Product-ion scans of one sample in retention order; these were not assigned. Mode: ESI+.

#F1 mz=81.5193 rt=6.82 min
79.0167 / 100, 76.5144 / 46, 77.5162 / 19

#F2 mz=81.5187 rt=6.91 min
79.0185 / 100, 76.5152 / 18, 75.0079 / 11, 79.5178 / 8

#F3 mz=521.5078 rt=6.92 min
498.4952 / 100, 507.9985 / 23, 471.0017 / 19, 415.0651 / 16, 463.9124 / 14, 232.9140 / 14, 425.9661 / 14, 429.1750 / 14, 460.4976 / 14, 207.1291 / 13, 260.9685 / 13, 455.5082 / 13, 490.2807 / 13, 146.8590 / 12, 223.0975 / 12, 228.9101 / 12, 237.0553 / 12, 389.2227 / 12

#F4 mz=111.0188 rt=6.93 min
77.9996 / 100, 87.0044 / 61, 99.0109 / 55, 88.0094 / 41, 97.0106 / 37, 97.0305 / 28, 96.0067 / 24, 87.9906 / 23, 100.0077 / 20, 78.9975 / 18, 98.0050 / 16, 93.0465 / 14

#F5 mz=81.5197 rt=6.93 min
79.0162 / 100, 76.5155 / 22, 79.0810 / 14, 78.1004 / 9

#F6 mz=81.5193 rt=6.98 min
79.0167 / 100, 76.5131 / 8, 79.5163 / 6

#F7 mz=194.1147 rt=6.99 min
194.1172 / 100, 135.0390 / 25, 173.1086 / 10, 154.9666 / 10, 118.9545 / 9, 133.9689 / 9, 134.0678 / 9, 112.0746 / 8, 162.0701 / 8, 181.0392 / 8, 136.0495 / 7, 186.9527 / 6, 152.9427 / 6, 168.8671 / 5, 132.8792 / 4

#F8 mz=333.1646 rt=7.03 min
333.1677 / 100, 330.9757 / 11, 212.9904 / 11, 123.0052 / 10, 188.0883 / 10, 80.9455 / 10, 287.1154 / 10, 122.1000 / 10, 321.0122 / 10, 163.0211 / 9, 311.0556 / 9, 330.0206 / 9, 190.9616 / 9, 228.1649 / 9, 314.0905 / 9, 112.0389 / 8, 243.1292 / 8, 289.0897 / 8

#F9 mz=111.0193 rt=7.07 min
87.0048 / 100, 96.0082 / 54, 106.0140 / 49, 97.0088 / 34, 99.0108 / 33, 100.0148 / 26, 78.9984 / 22, 87.9755 / 19, 88.0234 / 17, 77.9987 / 14, 96.9955 / 14, 99.9471 / 13, 98.0206 / 13, 101.8825 / 11, 94.0083 / 8

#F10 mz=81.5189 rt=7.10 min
79.0173 / 100, 76.5136 / 40

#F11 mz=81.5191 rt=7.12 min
79.0157 / 100, 76.5134 / 43, 79.5199 / 27

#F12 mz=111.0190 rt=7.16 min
87.0026 / 100, 97.0101 / 38, 77.9997 / 36, 96.0065 / 27, 99.0146 / 22, 106.0148 / 13, 88.0042 / 12, 109.0168 / 10, 97.9902 / 8

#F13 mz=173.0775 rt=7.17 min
173.0769 / 100, 131.9307 / 20, 132.0052 / 15, 130.0948 / 11, 136.9708 / 11, 139.9998 / 9, 132.9398 / 8, 115.9988 / 7, 118.9108 / 7, 168.9950 / 5, 154.9611 / 4

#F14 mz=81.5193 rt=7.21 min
79.0169 / 100, 79.6505 / 10

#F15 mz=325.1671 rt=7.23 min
325.1715 / 100, 224.0427 / 12, 302.9654 / 12, 184.8889 / 11, 291.7087 / 11, 74.9288 / 10, 187.1355 / 10, 188.0373 / 10, 300.0634 / 10, 200.1415 / 10, 130.0452 / 9, 76.0201 / 8, 198.9566 / 8, 177.1311 / 8, 257.0977 / 8, 286.9479 / 8, 307.2455 / 8, 123.0549 / 8

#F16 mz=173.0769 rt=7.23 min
173.0776 / 100, 131.9283 / 36, 149.9611 / 16, 132.0909 / 11, 143.9727 / 10, 132.0030 / 10, 87.0456 / 9, 141.9534 / 8, 156.8853 / 8, 132.9001 / 8, 132.9298 / 7, 132.9564 / 7, 150.9691 / 6, 156.9904 / 6

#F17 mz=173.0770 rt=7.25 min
173.0773 / 100, 131.9308 / 29, 149.9378 / 11, 142.9563 / 10, 132.0036 / 10, 154.9656 / 9, 145.0337 / 9, 131.0510 / 9, 129.0692 / 7, 120.9948 / 6, 130.9885 / 6, 114.0509 / 5

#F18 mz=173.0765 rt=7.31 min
173.0778 / 100, 131.9274 / 32, 90.9375 / 10, 165.9719 / 10, 166.9561 / 10, 152.0624 / 9, 155.9954 / 7, 150.0412 / 7, 132.0479 / 5, 149.9370 / 5

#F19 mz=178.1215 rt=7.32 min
178.1243 / 100, 155.0557 / 14, 153.9311 / 12, 175.0798 / 11, 97.9892 / 11, 137.9562 / 11, 119.0490 / 10, 76.9269 / 9, 100.9895 / 9, 149.0139 / 7, 128.9613 / 7, 158.9892 / 7, 161.9822 / 5

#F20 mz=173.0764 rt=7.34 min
173.0777 / 100, 149.9386 / 14, 149.9675 / 13, 148.0232 / 11, 151.9373 / 10, 126.0284 / 9, 158.9317 / 9, 150.0152 / 8, 88.0121 / 7, 131.9886 / 7, 159.9774 / 7, 150.9692 / 7, 149.0525 / 7, 117.0682 / 7, 123.0838 / 7, 127.0142 / 7, 97.9892 / 6, 131.9257 / 6

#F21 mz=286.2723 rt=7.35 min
268.2642 / 100, 286.2746 / 99, 159.9320 / 14, 135.0065 / 13, 263.0471 / 10, 128.0606 / 9, 136.0287 / 9, 264.1584 / 9, 269.2483 / 9, 250.9713 / 9, 248.1145 / 8, 145.0156 / 8, 224.0170 / 8, 93.0695 / 8, 222.8822 / 7, 269.2657 / 7, 249.0306 / 7, 230.0361 / 6

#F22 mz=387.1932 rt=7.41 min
387.1905 / 100, 331.1231 / 45, 175.0097 / 30, 227.0412 / 19, 248.9955 / 16, 130.0493 / 12, 231.0715 / 10, 301.0022 / 10, 303.1455 / 10, 225.0454 / 9, 349.0542 / 9, 231.9269 / 8, 271.1574 / 8, 283.0829 / 8, 117.0746 / 7, 176.0195 / 7, 145.1026 / 7, 285.1107 / 7

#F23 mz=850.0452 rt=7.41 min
808.0005 / 100, 850.0563 / 42, 675.9808 / 20, 808.9982 / 18, 815.2313 / 8, 809.0430 / 8, 355.0915 / 7, 816.2547 / 6, 681.8181 / 6, 553.9896 / 6, 248.0020 / 6, 563.9570 / 6, 631.8381 / 6, 111.0771 / 5, 176.9166 / 5, 640.1842 / 5, 808.9425 / 5, 431.9474 / 5

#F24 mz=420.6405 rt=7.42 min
299.1381 / 100, 287.1383 / 56, 343.0968 / 54, 409.1306 / 45, 325.0854 / 32, 300.1426 / 30, 227.1150 / 26, 300.1137 / 23, 241.1307 / 21, 307.0692 / 20, 337.0977 / 18, 355.0917 / 16, 265.0630 / 15, 397.1070 / 14, 361.1053 / 13, 301.0851 / 12, 311.0329 / 11, 356.1050 / 11

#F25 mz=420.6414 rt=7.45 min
299.1388 / 100, 287.1436 / 37, 409.1293 / 31, 325.0812 / 22, 355.0921 / 20, 307.0743 / 20, 214.9897 / 19, 225.1072 / 19, 343.0952 / 19, 378.9336 / 16, 219.8663 / 14, 345.0952 / 14, 269.0758 / 13, 357.1057 / 13, 272.1801 / 13, 389.7841 / 13, 409.6982 / 13, 341.0411 / 13

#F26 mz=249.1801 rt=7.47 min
249.1810 / 100, 145.0158 / 20, 203.0610 / 15, 194.9251 / 14, 116.0583 / 13, 236.0933 / 13, 155.1040 / 11, 124.9891 / 10, 154.9335 / 10, 227.9681 / 10, 144.0517 / 10, 227.9329 / 9, 230.9213 / 8, 216.1043 / 8, 212.0685 / 7, 245.9478 / 7, 135.0739 / 6, 158.9922 / 6

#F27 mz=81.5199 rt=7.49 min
79.0168 / 100, 76.5145 / 32

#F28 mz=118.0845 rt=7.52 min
118.0848 / 100, 117.0664 / 20, 118.1183 / 8, 117.9439 / 6

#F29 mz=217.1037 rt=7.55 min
217.1039 / 100, 133.9283 / 15, 176.9438 / 13, 174.9576 / 12, 192.9909 / 11, 152.0937 / 11, 159.0033 / 10, 173.9859 / 9, 205.0903 / 9, 156.9844 / 9, 76.9289 / 9, 151.9405 / 8, 169.9488 / 8, 175.9822 / 8, 203.8312 / 7, 137.0924 / 7, 157.0099 / 7, 115.9582 / 7

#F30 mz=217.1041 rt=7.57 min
217.1031 / 100, 151.9385 / 13, 136.8819 / 12, 212.9951 / 11, 115.9533 / 10, 159.9685 / 10, 133.9548 / 10, 194.1055 / 10, 98.9737 / 9, 193.9576 / 9, 133.9314 / 9, 98.9297 / 8, 174.9671 / 8, 105.0686 / 7, 98.9608 / 7, 191.9746 / 7, 176.9762 / 6, 135.9249 / 6

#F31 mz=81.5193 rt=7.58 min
79.0181 / 100, 78.4585 / 12

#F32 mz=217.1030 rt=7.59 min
217.1030 / 100, 133.9316 / 11, 176.9498 / 10, 182.0898 / 8, 135.9209 / 8, 172.1113 / 8, 184.0105 / 7, 194.9904 / 7, 196.0936 / 7, 174.9629 / 6, 211.9805 / 6, 147.9695 / 6, 151.9535 / 5, 134.9377 / 5, 131.9462 / 5, 193.9259 / 4, 104.9035 / 4, 171.9501 / 4

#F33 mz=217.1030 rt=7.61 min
217.1027 / 100, 194.9984 / 23, 133.9285 / 14, 192.9628 / 13, 176.0184 / 10, 194.0363 / 10, 123.0404 / 10, 133.9567 / 10, 193.0943 / 9, 116.9833 / 9, 185.1084 / 9, 192.9940 / 9, 188.0786 / 8, 151.9402 / 8, 174.9620 / 8, 193.9968 / 7, 176.0921 / 6, 158.9253 / 6

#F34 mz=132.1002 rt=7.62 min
132.1025 / 100, 86.0941 / 72, 112.0181 / 16, 87.0970 / 14, 130.0395 / 13, 116.9662 / 7, 108.9108 / 5, 123.0003 / 5

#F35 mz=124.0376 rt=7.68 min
124.0384 / 100, 113.9639 / 3, 78.0308 / 2, 79.0507 / 2, 112.0288 / 2, 84.9577 / 2, 97.0492 / 2, 93.0693 / 1

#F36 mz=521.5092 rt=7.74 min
184.0713 / 100, 519.3258 / 33, 185.0724 / 30, 518.3224 / 25, 518.2786 / 21, 150.9697 / 16, 201.0158 / 15, 448.9605 / 14, 498.4917 / 14, 489.7210 / 12, 436.2019 / 11, 352.9468 / 11, 179.0100 / 11, 229.9750 / 11, 241.0012 / 11, 426.2015 / 10, 477.0125 / 10, 275.9807 / 9

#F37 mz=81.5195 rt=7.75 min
79.0169 / 100, 76.5140 / 41, 77.5146 / 11

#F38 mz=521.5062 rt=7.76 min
184.0705 / 100, 507.5052 / 57, 498.5006 / 33, 125.0001 / 29, 519.3304 / 23, 192.8806 / 21, 489.4918 / 18, 467.5551 / 16, 507.9888 / 16, 89.0419 / 15, 477.7057 / 15, 264.2687 / 14, 353.1094 / 14, 125.9747 / 14, 293.8627 / 14, 357.2621 / 14, 465.0612 / 14, 506.1537 / 14

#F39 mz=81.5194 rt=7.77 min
79.0164 / 100, 76.5156 / 37

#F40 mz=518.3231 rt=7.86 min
518.3246 / 100, 184.0725 / 66, 104.1049 / 10, 500.3122 / 5, 457.2390 / 5, 124.9991 / 4, 311.2644 / 4, 432.2307 / 3, 115.0489 / 3

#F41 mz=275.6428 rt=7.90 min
240.0956 / 100, 184.0690 / 41, 239.9888 / 31, 256.2555 / 29, 128.0301 / 28, 237.2280 / 28, 264.8507 / 27, 235.0322 / 26, 136.9620 / 25, 229.9941 / 25, 241.1050 / 25, 230.2431 / 22, 96.0896 / 20, 121.0987 / 20, 274.0971 / 20, 154.9665 / 19, 155.0074 / 19, 256.0130 / 19

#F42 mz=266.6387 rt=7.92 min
112.9919 / 100, 180.9571 / 83, 184.0732 / 48, 104.0983 / 42, 157.8928 / 42, 229.8091 / 42, 195.9317 / 38, 149.0321 / 36, 262.9606 / 35, 135.0004 / 34, 88.0378 / 33, 166.0631 / 31, 130.9973 / 29, 169.0506 / 29, 224.9191 / 29, 254.9788 / 29, 135.0768 / 28, 183.8383 / 28

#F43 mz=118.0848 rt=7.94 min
118.0845 / 100, 94.9423 / 7

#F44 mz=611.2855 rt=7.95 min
611.2860 / 100, 297.1236 / 30, 325.1550 / 20, 298.1278 / 6, 225.1003 / 6, 299.1365 / 4, 279.1145 / 4, 593.2822 / 3, 326.1599 / 3, 505.2303 / 3, 523.2333 / 3, 465.2199 / 3, 462.2000 / 3, 330.1586 / 3, 251.1186 / 2, 552.2809 / 2, 302.1310 / 2, 223.1144 / 2

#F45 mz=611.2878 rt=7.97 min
611.2875 / 100, 325.1521 / 43, 297.1217 / 20, 298.1253 / 13, 238.1082 / 10, 269.1022 / 9, 505.2235 / 9, 561.0936 / 9, 540.3306 / 9, 581.7540 / 8, 271.1166 / 8, 337.9271 / 8, 208.7893 / 7, 439.3586 / 7, 508.2546 / 7, 347.1345 / 7, 437.2019 / 7, 551.9389 / 7

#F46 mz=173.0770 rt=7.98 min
173.0761 / 100, 132.0012 / 13, 143.9724 / 8, 113.9386 / 7, 138.9640 / 7, 131.9445 / 6, 162.0327 / 5, 153.9435 / 4

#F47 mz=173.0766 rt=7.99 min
173.0757 / 100, 149.9318 / 20, 151.0193 / 17, 125.9630 / 16, 139.8457 / 15, 150.9882 / 14, 153.9544 / 13, 131.9995 / 13, 154.9655 / 13, 114.9515 / 12, 150.0083 / 12, 169.0256 / 12, 90.9461 / 11, 85.9476 / 10, 149.9610 / 10, 151.9401 / 9, 131.9561 / 6

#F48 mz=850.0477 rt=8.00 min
808.0056 / 100, 850.0437 / 37, 809.0211 / 14, 807.8429 / 12, 675.9818 / 12, 437.1865 / 9, 86.0931 / 9, 810.0059 / 8, 563.9436 / 7, 574.2742 / 7, 808.9697 / 6, 159.0138 / 6, 281.0215 / 6, 630.3517 / 6, 743.2173 / 6, 364.1541 / 6, 767.9762 / 6, 339.0074 / 6

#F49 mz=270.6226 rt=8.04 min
136.9303 / 100, 118.9194 / 48, 154.9409 / 42, 228.9809 / 34, 192.9552 / 22, 190.9574 / 19, 210.9689 / 17, 224.9987 / 15, 139.9141 / 13, 103.9570 / 13, 131.0154 / 12, 171.1185 / 12, 120.0405 / 11, 158.0181 / 11, 170.0392 / 10, 214.9614 / 10, 217.0508 / 10, 172.9559 / 10

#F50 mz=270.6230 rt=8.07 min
136.9278 / 100, 118.9241 / 79, 196.9511 / 58, 238.0857 / 49, 193.9600 / 48, 194.9679 / 48, 171.0324 / 46, 184.0696 / 42, 248.9991 / 42, 211.9691 / 40, 189.0465 / 39, 157.0967 / 37, 185.0407 / 36, 215.9968 / 36, 267.9681 / 36, 172.9434 / 34, 179.0367 / 34, 189.0911 / 34

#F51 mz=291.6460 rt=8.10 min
184.0723 / 100, 269.9743 / 50, 214.0356 / 29, 228.9670 / 29, 249.0849 / 29, 146.0649 / 28, 170.9547 / 27, 182.8961 / 27, 183.0304 / 27, 188.9998 / 27, 228.9368 / 27, 273.9726 / 27, 118.9181 / 26, 232.0517 / 26, 271.1276 / 26, 145.0307 / 23, 243.9298 / 23, 270.1454 / 23

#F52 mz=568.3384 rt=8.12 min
184.0717 / 100, 568.3406 / 51, 185.0754 / 5, 124.9999 / 4

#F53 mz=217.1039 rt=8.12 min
217.1050 / 100, 151.9354 / 14, 176.9526 / 14, 174.9593 / 13, 153.9325 / 9, 174.8871 / 9, 173.9163 / 8, 153.0150 / 8, 200.0366 / 7, 74.9299 / 7, 159.0062 / 6, 194.9580 / 6, 95.0401 / 4, 191.9943 / 4

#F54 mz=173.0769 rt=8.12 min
173.0764 / 100, 131.9321 / 21, 149.9371 / 18, 149.9568 / 16, 142.9471 / 12, 125.9589 / 10, 150.0108 / 10, 149.0005 / 9, 154.9679 / 9, 148.9811 / 6, 155.9596 / 4

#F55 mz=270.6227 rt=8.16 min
136.9294 / 100, 210.9675 / 83, 154.9410 / 58, 192.9553 / 43, 228.9742 / 32, 118.9198 / 28, 230.9828 / 24, 172.9524 / 20, 111.9806 / 17, 224.0493 / 14, 262.1181 / 14, 241.0125 / 13, 79.0539 / 12, 82.9428 / 12, 220.0787 / 12, 107.0476 / 11, 240.0914 / 11, 162.9493 / 11

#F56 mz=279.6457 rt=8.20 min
184.0704 / 100, 240.0967 / 80, 86.0963 / 65, 228.9781 / 49, 158.0384 / 44, 192.9558 / 40, 124.9973 / 37, 146.0089 / 35, 198.9720 / 35, 153.9806 / 31, 186.0780 / 30, 156.8889 / 30, 271.1411 / 29, 208.9426 / 28, 112.9900 / 26, 250.9090 / 25, 193.9331 / 24, 130.9972 / 23

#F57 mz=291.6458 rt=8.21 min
131.0008 / 100, 240.0976 / 80, 162.9446 / 75, 136.9303 / 72, 104.1072 / 71, 184.0693 / 65, 210.9668 / 59, 214.9583 / 54, 86.0944 / 52, 118.9209 / 49, 88.0373 / 48, 255.1320 / 45, 79.0518 / 44, 180.9541 / 43, 253.1030 / 36, 166.0582 / 35, 241.0985 / 35, 185.0745 / 35

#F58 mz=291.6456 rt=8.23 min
117.9972 / 100, 153.1339 / 89, 112.9899 / 85, 136.9296 / 84, 240.0940 / 76, 104.1097 / 60, 207.9481 / 58, 278.9566 / 58, 88.0750 / 55, 173.0910 / 49, 207.0173 / 47, 215.8784 / 45, 172.9485 / 42, 191.1720 / 38, 211.0625 / 38, 133.0894 / 36, 270.0793 / 36, 140.9930 / 35

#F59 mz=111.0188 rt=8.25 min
87.0031 / 100, 97.0078 / 56, 88.0054 / 35, 77.9971 / 29, 78.9970 / 25, 99.0118 / 18, 97.9984 / 17, 96.0068 / 15, 101.0076 / 13, 99.0298 / 12, 88.0204 / 12, 108.0159 / 10, 83.9943 / 9, 90.9972 / 9, 90.0050 / 9, 82.1078 / 8, 80.0004 / 8, 109.0197 / 7

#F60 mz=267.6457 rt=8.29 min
184.0735 / 100, 240.1001 / 90, 112.9903 / 26, 185.0779 / 22, 162.9503 / 21, 180.9544 / 20, 198.9669 / 17, 104.1064 / 16, 181.0257 / 16, 241.1028 / 15, 184.8799 / 12, 116.9056 / 11, 149.0319 / 11, 220.9045 / 11, 154.9449 / 10, 237.9477 / 10, 156.8946 / 10, 158.0399 / 10

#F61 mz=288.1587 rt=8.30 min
277.1504 / 100, 184.0714 / 65, 240.0973 / 56, 268.1477 / 42, 118.9203 / 21, 158.0395 / 17, 181.0251 / 15, 281.8380 / 14, 83.0778 / 14, 180.9874 / 13, 136.9275 / 13, 258.1375 / 13, 267.8687 / 12, 167.0654 / 12, 234.1592 / 12, 110.9953 / 11, 154.9403 / 11, 155.0685 / 11

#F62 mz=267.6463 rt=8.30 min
240.1001 / 100, 184.0679 / 68, 202.8898 / 21, 87.0994 / 21, 86.0964 / 19, 98.9834 / 17, 148.1210 / 14, 161.9498 / 13, 130.0226 / 13, 195.1025 / 12, 233.9074 / 12, 247.8815 / 12, 104.0982 / 11, 112.9947 / 11, 162.9383 / 11, 174.8977 / 11, 257.0796 / 10, 203.1374 / 10

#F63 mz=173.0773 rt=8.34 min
173.0781 / 100, 131.9291 / 22, 135.9266 / 11, 116.9256 / 11, 127.9793 / 9, 154.9697 / 9, 143.9682 / 9, 149.9339 / 9, 150.0125 / 9, 153.9788 / 9, 167.9462 / 9, 92.9674 / 8, 132.0089 / 8, 153.9491 / 8, 130.0594 / 8, 137.9611 / 8, 117.9555 / 7, 98.9730 / 6

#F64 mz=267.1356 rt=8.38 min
136.9281 / 100, 256.1338 / 52, 210.9687 / 50, 172.9513 / 33, 118.9183 / 29, 228.9754 / 26, 154.9435 / 23, 149.0497 / 17, 98.9798 / 16, 224.1515 / 15, 89.0593 / 13, 193.1070 / 13, 257.1371 / 13, 136.0602 / 12, 161.9607 / 12, 202.9778 / 12, 130.9992 / 11, 212.9838 / 10

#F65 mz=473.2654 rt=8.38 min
433.2295 / 100, 473.2678 / 40, 313.2722 / 31, 415.2134 / 18, 136.9316 / 18, 442.7434 / 15, 434.2352 / 14, 449.1945 / 11, 314.2756 / 11, 195.0000 / 10, 451.7429 / 9, 120.9629 / 9, 364.9685 / 7, 467.2073 / 6, 353.2659 / 6, 313.2043 / 5, 450.1991 / 5, 176.9951 / 5

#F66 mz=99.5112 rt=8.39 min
97.0086 / 100, 88.0037 / 59, 98.0044 / 29, 87.0025 / 24, 88.9998 / 24, 79.0179 / 20, 92.9450 / 20, 88.9523 / 15, 77.9966 / 13

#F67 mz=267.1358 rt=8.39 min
136.9298 / 100, 192.9569 / 56, 112.9895 / 50, 118.9240 / 49, 228.9763 / 39, 139.0348 / 33, 167.0340 / 29, 112.0100 / 24, 226.1159 / 24, 184.0686 / 22, 185.1343 / 22, 210.9682 / 21, 172.9519 / 21, 220.8839 / 21, 246.9837 / 19, 265.1400 / 19, 240.0974 / 18, 104.1069 / 18

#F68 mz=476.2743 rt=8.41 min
476.2772 / 100, 339.2893 / 89, 433.2330 / 32, 400.1654 / 18, 415.2132 / 15, 337.2672 / 15, 328.1355 / 14, 314.2609 / 13, 313.2738 / 12, 471.2173 / 11, 275.9631 / 11, 85.0976 / 10, 313.2532 / 10, 368.1740 / 10, 369.0876 / 10, 104.1070 / 10, 340.6755 / 10, 459.3444 / 10

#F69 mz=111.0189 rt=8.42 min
88.0018 / 100, 78.9983 / 75, 111.0201 / 71, 109.0188 / 63, 105.0186 / 55, 97.0080 / 48, 87.0020 / 40, 96.0056 / 36, 100.0105 / 33, 74.9375 / 30, 77.9962 / 24, 98.9683 / 23, 99.0143 / 23, 97.9970 / 22, 98.9377 / 19, 97.0259 / 18, 89.0017 / 17, 98.9858 / 12

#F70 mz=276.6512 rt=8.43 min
268.1474 / 100, 237.9887 / 93, 240.1045 / 91, 256.0161 / 71, 118.9199 / 68, 184.0707 / 65, 102.0908 / 54, 112.9916 / 53, 95.0827 / 50, 206.9211 / 50, 190.9155 / 44, 203.0148 / 44, 156.8747 / 41, 81.0688 / 40, 137.1327 / 38, 104.1067 / 35, 107.0708 / 35, 180.8535 / 35

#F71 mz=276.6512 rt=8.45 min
214.9378 / 100, 268.1514 / 88, 240.0318 / 79, 239.2361 / 78, 269.1631 / 78, 274.0320 / 74, 240.0982 / 67, 255.0005 / 62, 266.1229 / 62, 95.0822 / 57, 136.9292 / 55, 199.9384 / 53, 256.0331 / 52, 267.8643 / 52, 124.9871 / 50, 232.9472 / 50, 184.0704 / 41, 197.1108 / 41

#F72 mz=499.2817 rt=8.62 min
184.0710 / 100, 496.3394 / 98, 459.2464 / 86, 497.3407 / 42, 104.1048 / 32, 477.7773 / 22, 457.1989 / 19, 475.2104 / 18, 441.2310 / 14, 478.3329 / 11, 192.9593 / 11, 460.2436 / 10, 479.2816 / 10, 124.9984 / 10, 361.2732 / 10, 210.9650 / 9, 166.0611 / 9, 185.0768 / 9

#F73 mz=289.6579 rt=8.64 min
240.0974 / 100, 184.0714 / 62, 256.0039 / 27, 124.9981 / 25, 288.1478 / 18, 237.9939 / 17, 269.0017 / 15, 241.0994 / 14, 240.0627 / 13, 181.0250 / 13, 278.1468 / 13, 104.1047 / 12, 252.9530 / 11, 281.1520 / 10, 205.9205 / 9, 196.9277 / 9, 284.0238 / 9, 198.0836 / 9

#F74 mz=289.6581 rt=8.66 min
240.0971 / 100, 184.0730 / 90, 181.0243 / 26, 269.0043 / 20, 280.1396 / 19, 255.9985 / 17, 123.1147 / 17, 256.0159 / 17, 104.1041 / 14, 237.9837 / 14, 85.1004 / 13, 124.9965 / 13, 199.9417 / 13, 121.9703 / 12, 176.0463 / 12, 239.9896 / 12, 254.9548 / 12, 284.0276 / 12

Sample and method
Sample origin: Mus musculus
Instrument: maXis
Dataset: CalTech murine model autism study
